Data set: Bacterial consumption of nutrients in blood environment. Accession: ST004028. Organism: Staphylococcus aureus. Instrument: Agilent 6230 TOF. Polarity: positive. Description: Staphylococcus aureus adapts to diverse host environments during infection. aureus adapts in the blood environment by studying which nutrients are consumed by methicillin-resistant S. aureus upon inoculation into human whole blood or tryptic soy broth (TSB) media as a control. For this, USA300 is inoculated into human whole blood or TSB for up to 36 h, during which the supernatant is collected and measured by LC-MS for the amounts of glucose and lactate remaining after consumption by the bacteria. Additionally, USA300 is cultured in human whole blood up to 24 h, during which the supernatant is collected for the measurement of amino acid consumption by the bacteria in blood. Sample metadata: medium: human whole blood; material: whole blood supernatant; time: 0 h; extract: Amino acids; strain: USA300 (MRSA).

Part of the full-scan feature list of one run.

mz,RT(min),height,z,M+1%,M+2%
159.101,12.44,1.3e4,-,-,-
257.522,12.44,1.3e4,-,-,-
362.683,12.44,1.2e4,-,-,-
305.144,12.44,1.1e4,-,-,-
266.031,12.44,1.0e4,-,-,-
143.506,12.44,9.1e3,-,-,-
158.081,12.44,8.7e3,-,-,-
269.525,12.44,8.4e3,-,-,-
109.531,12.44,8.2e3,-,-,-
377.051,12.44,7.9e3,-,-,-
246.071,12.46,2.5e4,-,-,-
389.047,12.46,2.3e4,-,-,-
138.584,12.46,1.8e4,-,-,-
188.113,12.46,1.5e4,-,-,-
196.038,12.46,1.5e4,-,-,-
278.034,12.46,1.5e4,-,-,-
155.008,12.46,1.4e4,-,-,-
286.541,12.46,1.3e4,-,-,-
266.083,12.46,1.2e4,-,-,-
339.209,12.46,1.2e4,-,-,-
207.989,12.46,1.1e4,-,-,-
194.984,12.46,1.0e4,-,-,-
355.018,12.46,9.1e3,-,-,-
149.074,12.47,3.8e4,-,-,-
307.658,12.47,3.7e4,2,40,-
217.045,12.47,3.4e4,-,-,-
265.179,12.47,3.3e4,-,-,-
175.524,12.47,2.2e4,-,-,-
288.117,12.47,1.7e4,-,-,-
114.015,12.47,1.5e4,-,-,-
302.131,12.47,1.3e4,-,-,-
69.983,12.47,1.1e4,-,-,-
190.986,12.47,1.1e4,-,-,-
360.032,12.47,9.6e3,-,-,-
338.217,12.47,8.9e3,-,-,-
253.132,12.49,3.7e4,-,-,-
232.108,12.49,2.1e4,-,-,-
216.092,12.49,1.4e4,-,-,-
219.060,12.49,1.0e4,-,-,-
93.505,12.49,9.5e3,-,-,-
255.949,12.49,8.2e3,-,-,-
199.116,12.51,2.8e4,-,-,-
316.027,12.51,2.0e4,-,-,-
310.190,12.51,1.8e4,-,-,-
271.103,12.51,1.8e4,-,-,-
293.049,12.51,8.8e3,-,-,-
77.511,12.51,8.4e3,-,-,-
130.603,12.52,4.0e4,-,-,-
241.040,12.52,1.9e4,-,-,-
124.583,12.52,1.6e4,-,-,-
274.188,12.52,1.2e4,-,-,-
310.061,12.52,1.2e4,-,-,-
356.054,12.52,1.1e4,-,-,-
319.019,12.52,9.5e3,-,-,-
135.068,12.52,9.2e3,-,-,-
301.050,12.52,8.9e3,-,-,-
361.062,12.52,8.4e3,-,-,-
246.180,12.54,3.9e4,-,-,-
248.161,12.54,2.4e4,-,-,-
145.101,12.54,1.1e4,-,-,-
300.031,12.54,9.1e3,-,-,-
144.107,12.56,2.0e4,-,-,-
317.687,12.56,9.6e3,3,88,-
159.112,12.56,9.0e3,-,-,-
329.974,12.56,8.8e3,-,-,-
115.553,12.56,7.8e3,-,-,-
366.217,12.57,4.4e4,-,-,-
204.130,12.57,3.0e4,-,-,-
360.692,12.57,2.1e4,-,-,-
218.153,12.57,2.0e4,-,-,-
568.843,12.57,2.0e4,2,58,-
157.024,12.57,1.8e4,-,-,-
285.112,12.57,1.1e4,-,-,-
266.027,12.57,9.9e3,-,-,-
392.218,12.59,2.1e4,3,58,-
323.672,12.59,1.1e4,-,-,-
280.180,12.59,8.6e3,-,-,-
526.822,12.59,7.8e3,-,-,-
686.400,12.61,4.9e4,1,42,-
262.111,12.61,1.7e4,-,-,-
56.975,12.61,1.5e4,-,-,-
236.655,12.61,1.4e4,-,-,-
249.098,12.61,1.3e4,-,-,-
112.549,12.61,1.3e4,-,-,-
296.983,12.61,1.1e4,-,-,-
255.117,12.62,1.5e4,-,-,-
578.372,12.62,1.5e4,-,-,-
147.003,12.62,1.4e4,-,-,-
361.009,12.62,1.0e4,-,-,-
322.189,12.64,1.6e4,-,-,-
430.247,12.64,1.3e4,-,-,-
295.046,12.64,1.1e4,-,-,-
598.335,12.64,1.0e4,-,-,-
401.732,12.66,1.2e4,-,-,-
207.642,12.66,9.8e3,-,-,-
272.176,12.66,8.6e3,-,-,-
446.248,12.67,2.0e4,-,-,-
361.194,12.67,1.1e4,-,-,-
193.626,12.69,3.4e4,-,-,-
573.318,12.69,1.3e4,-,-,-
485.285,12.69,1.2e4,-,-,-
158.106,12.71,4.3e4,-,-,-
471.296,12.71,2.7e4,1,32,-
315.204,12.71,1.9e4,-,-,-
178.619,12.71,1.3e4,-,-,-
386.243,12.71,1.1e4,-,-,-
243.663,12.72,3.0e4,-,-,-
333.032,12.72,1.8e4,-,-,-
340.186,12.74,3.5e4,2,35,-
390.757,12.74,1.6e4,-,-,-
679.357,12.74,1.2e4,-,-,-
89.105,12.76,4.8e4,-,-,-
186.618,12.76,1.3e4,-,-,-
391.263,12.76,9.3e3,-,-,-
337.040,12.76,8.3e3,-,-,-
525.344,12.77,3.2e4,1,33,-
113.107,12.77,2.0e4,-,-,-
264.184,12.77,1.9e4,-,-,-
283.691,12.77,1.6e4,-,-,-
341.220,12.77,1.4e4,-,-,-
382.691,12.79,1.2e4,-,-,-
316.688,12.79,1.1e4,-,-,-
274.997,12.81,1.6e4,-,-,-
454.304,12.81,8.7e3,-,-,-
352.051,12.82,4.6e4,-,-,-
231.626,12.82,4.3e4,-,-,-
293.179,12.82,1.1e4,-,-,-
133.584,12.84,4.2e4,-,-,-
236.093,12.84,1.8e4,-,-,-
233.971,12.84,1.1e4,-,-,-
526.823,12.84,1.1e4,-,-,-
343.062,12.84,8.3e3,-,-,-
208.181,12.86,1.3e4,-,-,-
285.029,12.86,1.1e4,-,-,-
189.169,12.87,2.8e4,-,-,-
223.070,12.87,2.4e4,-,-,-
350.054,12.87,2.3e4,-,-,-
276.998,12.87,1.5e4,-,-,-
206.166,12.87,8.9e3,-,-,-
353.051,12.87,8.7e3,-,-,-
357.060,12.87,7.8e3,-,-,-
295.042,12.89,1.3e4,-,-,-
303.035,12.89,8.1e3,-,-,-
369.066,12.91,3.7e4,-,-,-
335.035,12.91,3.1e4,-,-,-
211.089,12.91,2.7e4,-,-,-
387.006,12.91,2.5e4,1,24,-
215.104,12.91,2.4e4,-,-,-
193.078,12.91,2.2e4,-,-,-
205.058,12.91,2.1e4,-,-,-
129.027,12.91,1.9e4,-,-,-
58.065,12.91,1.4e4,-,-,-
196.084,12.91,1.3e4,-,-,-
235.010,12.91,1.3e4,-,-,-
147.015,12.91,1.2e4,-,-,-
222.099,12.91,1.2e4,-,-,-
283.032,12.91,9.8e3,-,-,-
340.049,12.91,9.7e3,-,-,-
318.021,12.91,9.1e3,-,-,-
307.036,12.91,8.9e3,-,-,-
224.103,12.91,8.5e3,-,-,-
230.179,12.91,7.9e3,-,-,-
352.975,12.91,7.7e3,-,-,-
256.115,12.91,7.7e3,-,-,-
263.091,12.92,1.9e4,-,-,-
367.069,12.92,1.7e4,-,-,-
315.031,12.92,1.7e4,-,-,-
170.066,12.92,1.4e4,-,-,-
310.048,12.92,1.4e4,-,-,-
470.279,12.92,1.3e4,-,-,-
293.043,12.92,1.2e4,-,-,-
327.074,12.92,9.5e3,-,-,-
313.007,12.92,9.5e3,-,-,-
273.096,12.92,9.4e3,-,-,-
338.046,12.92,8.9e3,-,-,-
113.047,12.92,8.7e3,-,-,-
151.067,12.94,3.1e4,-,-,-
166.091,12.94,1.9e4,-,-,-
369.991,12.94,1.9e4,-,-,-
271.101,12.94,1.6e4,-,-,-
200.038,12.94,1.4e4,-,-,-
126.099,12.94,1.2e4,-,-,-
293.174,12.94,1.2e4,-,-,-
285.107,12.94,1.1e4,-,-,-
204.052,12.94,1.0e4,-,-,-
326.048,12.94,8.1e3,-,-,-
372.024,12.94,7.9e3,-,-,-
328.965,12.96,2.7e4,-,-,-
116.527,12.96,2.5e4,-,-,-
210.093,12.96,2.4e4,-,-,-
132.097,12.96,1.6e4,-,-,-
112.551,12.96,1.6e4,-,-,-
192.061,12.96,1.4e4,-,-,-
159.013,12.96,1.4e4,-,-,-
302.967,12.96,1.3e4,-,-,-
262.102,12.96,1.3e4,-,-,-
288.116,12.96,1.2e4,-,-,-
224.021,12.96,1.1e4,-,-,-
140.954,12.96,1.1e4,-,-,-
216.097,12.96,1.0e4,-,-,-
181.983,12.96,1.0e4,-,-,-
185.597,12.96,9.9e3,-,-,-
389.033,12.96,9.1e3,-,-,-
277.096,12.96,8.9e3,-,-,-
359.013,12.96,8.8e3,-,-,-
158.080,12.96,8.8e3,-,-,-
116.059,12.97,3.1e4,-,-,-
144.062,12.97,2.8e4,-,-,-
317.127,12.97,2.3e4,-,-,-
216.052,12.97,1.5e4,-,-,-
250.107,12.97,1.3e4,-,-,-
268.123,12.97,1.1e4,-,-,-
248.092,12.99,1.8e4,-,-,-
149.580,12.99,1.0e4,-,-,-
287.087,12.99,9.9e3,-,-,-
284.176,13.01,2.7e4,-,-,-
229.118,13.01,2.7e4,-,-,-
591.298,13.01,1.3e4,2,66,-
454.877,13.01,1.1e4,3,90,-
113.044,13.01,8.2e3,-,-,-
381.214,13.01,8.1e3,-,-,-
249.209,13.01,7.8e3,-,-,-
221.066,13.02,3.6e4,-,-,-
223.073,13.02,2.4e4,-,-,-
662.826,13.02,1.7e4,2,66,-
147.020,13.02,1.3e4,-,-,-
233.087,13.02,1.2e4,-,-,-
268.486,13.02,1.1e4,-,-,-
281.138,13.02,9.4e3,-,-,-
175.023,13.04,3.2e4,-,-,-
402.220,13.04,2.2e4,2,36,-
219.131,13.04,1.5e4,-,-,-
252.158,13.04,8.2e3,-,-,-
413.227,13.04,8.1e3,-,-,-
291.089,13.04,7.7e3,-,-,-
200.178,13.06,3.0e4,-,-,-
210.098,13.06,2.2e4,-,-,-
235.082,13.06,1.9e4,-,-,-
331.203,13.06,1.9e4,-,-,-
204.049,13.06,8.7e3,-,-,-
138.103,13.07,3.4e4,-,-,-
141.033,13.07,2.0e4,-,-,-
266.663,13.07,2.0e4,-,-,-
250.108,13.07,1.4e4,-,-,-
257.134,13.07,1.3e4,-,-,-
116.531,13.07,9.2e3,-,-,-
273.173,13.07,7.9e3,-,-,-
173.116,13.09,3.0e4,-,-,-
316.199,13.09,2.6e4,2,36,-
218.795,13.09,2.4e4,-,-,-
152.106,13.09,2.4e4,-,-,-
436.724,13.09,2.1e4,2,62,-
186.795,13.09,1.6e4,-,-,-
270.115,13.09,1.2e4,-,-,-
268.130,13.09,1.2e4,-,-,-
206.622,13.09,1.2e4,-,-,-
158.159,13.09,1.1e4,-,-,-
192.467,13.09,7.8e3,-,-,-
291.487,13.11,4.5e4,3,55,-
199.135,13.11,2.8e4,-,-,-
182.070,13.11,2.4e4,-,-,-
205.064,13.11,1.6e4,-,-,-
232.470,13.11,1.6e4,-,-,-
292.163,13.11,1.5e4,-,-,-
305.150,13.11,1.4e4,-,-,-
222.108,13.11,1.4e4,-,-,-
133.561,13.11,1.0e4,-,-,-
365.176,13.11,9.9e3,-,-,-
399.247,13.11,8.8e3,-,-,-
280.167,13.11,7.8e3,-,-,-
166.096,13.12,2.0e4,-,-,-
223.125,13.12,2.0e4,-,-,-
271.109,13.12,1.8e4,-,-,-
233.078,13.12,1.3e4,-,-,-
189.112,13.12,1.0e4,-,-,-
254.106,13.12,9.3e3,-,-,-
263.168,13.12,9.2e3,-,-,-
229.200,13.12,8.2e3,-,-,-
127.122,13.14,2.2e4,-,-,-
236.098,13.14,1.8e4,-,-,-
295.210,13.14,1.7e4,-,-,-
308.221,13.14,1.6e4,-,-,-
235.137,13.14,1.2e4,-,-,-
203.108,13.14,1.1e4,-,-,-
303.092,13.14,9.9e3,-,-,-
249.107,13.14,9.7e3,-,-,-
296.818,13.16,1.4e4,-,-,-
293.133,13.16,1.4e4,-,-,-
297.159,13.16,1.2e4,-,-,-
321.162,13.16,1.0e4,-,-,-
188.201,13.16,7.9e3,-,-,-
257.137,13.17,1.2e4,-,-,-
291.094,13.17,7.8e3,-,-,-
260.128,13.19,3.6e4,-,-,-
127.068,13.19,2.4e4,-,-,-
518.253,13.19,2.0e4,1,34,-
73.586,13.19,1.2e4,-,-,-
263.176,13.19,9.5e3,-,-,-
307.126,13.19,9.0e3,-,-,-
189.060,13.19,8.7e3,-,-,-
200.639,13.22,1.5e4,-,-,-
262.096,13.22,8.8e3,-,-,-
224.102,13.22,8.2e3,-,-,-
156.150,13.24,3.5e4,-,-,-
237.105,13.24,2.3e4,-,-,-
365.172,13.24,1.3e4,-,-,-
323.046,13.24,8.7e3,-,-,-
103.089,13.26,4.4e4,-,-,-
357.254,13.26,2.5e4,-,-,-
196.091,13.26,1.7e4,-,-,-
287.246,13.26,1.6e4,-,-,-
239.184,13.26,1.4e4,-,-,-
144.121,13.26,1.3e4,-,-,-
309.148,13.26,1.0e4,-,-,-
182.116,13.27,1.8e4,-,-,-
325.156,13.27,1.2e4,-,-,-
210.102,13.29,2.2e4,-,-,-
159.150,13.29,2.1e4,-,-,-
203.104,13.29,9.4e3,-,-,-
322.191,13.31,1.8e4,-,-,-
112.552,13.31,1.1e4,-,-,-
443.224,13.32,1.2e4,-,-,-
238.117,13.32,9.6e3,-,-,-
195.159,13.34,2.0e4,-,-,-
292.255,13.34,8.7e3,-,-,-
305.123,13.34,8.1e3,-,-,-
281.141,13.34,8.0e3,-,-,-
231.111,13.36,2.4e4,-,-,-
263.181,13.36,9.6e3,-,-,-
246.122,13.36,8.8e3,-,-,-
245.236,13.37,1.9e4,-,-,-
248.097,13.39,1.3e4,-,-,-
265.171,13.39,1.2e4,-,-,-
144.117,13.41,1.2e4,-,-,-
169.169,13.41,8.1e3,-,-,-
251.235,13.41,7.7e3,-,-,-
369.250,13.42,1.4e4,-,-,-
179.159,13.44,1.5e4,-,-,-
203.101,13.44,8.9e3,-,-,-
149.120,13.46,3.1e4,-,-,-
213.104,13.46,1.1e4,-,-,-
257.130,13.47,1.1e4,-,-,-
431.247,13.47,9.5e3,-,-,-
506.766,13.47,8.8e3,-,-,-
506.512,13.47,8.4e3,-,-,-
560.985,13.49,1.8e4,3,85,-
283.108,13.49,1.4e4,-,-,-
235.133,13.49,1.3e4,-,-,-
420.992,13.49,1.3e4,-,-,-
421.244,13.49,1.1e4,-,-,-
307.135,13.49,9.1e3,-,-,-
278.210,13.51,1.9e4,-,-,-
287.093,13.51,1.1e4,-,-,-
211.465,13.51,8.8e3,-,-,-
316.193,13.52,3.0e4,2,34,-
127.067,13.52,2.5e4,-,-,-
263.178,13.52,9.3e3,-,-,-
297.153,13.52,8.7e3,-,-,-
323.175,13.52,8.1e3,-,-,-
144.120,13.54,1.3e4,-,-,-
560.654,13.54,1.2e4,-,-,-
213.058,13.56,2.3e4,-,-,-
257.237,13.56,1.2e4,-,-,-
281.152,13.56,1.1e4,-,-,-
310.207,13.57,1.7e4,-,-,-
213.101,13.57,1.0e4,-,-,-
236.094,13.59,1.3e4,-,-,-
297.148,13.59,8.0e3,-,-,-
399.244,13.61,8.3e3,-,-,-
172.085,13.61,7.8e3,-,-,-
277.132,13.62,8.6e3,-,-,-
313.162,13.62,8.4e3,-,-,-
170.078,13.64,1.0e4,-,-,-
189.062,13.64,8.9e3,-,-,-
338.518,13.65,3.7e4,3,55,-
339.193,13.65,1.2e4,-,-,-
238.114,13.65,1.1e4,-,-,-
429.265,13.65,9.6e3,-,-,-
263.175,13.65,9.5e3,-,-,-
200.028,13.65,8.8e3,-,-,-
291.109,13.65,8.4e3,-,-,-
297.157,13.65,8.2e3,-,-,-
307.135,13.65,8.1e3,-,-,-
215.120,13.67,2.4e4,-,-,-
149.666,13.67,2.4e4,-,-,-
232.107,13.67,9.6e3,-,-,-
194.163,13.69,2.9e4,-,-,-
205.061,13.69,1.4e4,-,-,-
298.324,13.69,1.1e4,-,-,-
263.170,13.69,9.2e3,-,-,-
323.044,13.69,7.8e3,-,-,-
249.830,13.70,3.1e4,-,-,-
250.176,13.70,3.0e4,-,-,-
322.191,13.70,1.9e4,-,-,-
374.241,13.70,1.8e4,2,49,-
335.301,13.70,1.0e4,-,-,-
271.111,13.72,1.8e4,-,-,-
237.110,13.74,2.4e4,-,-,-
253.830,13.74,8.9e3,-,-,-
144.117,13.75,1.2e4,-,-,-
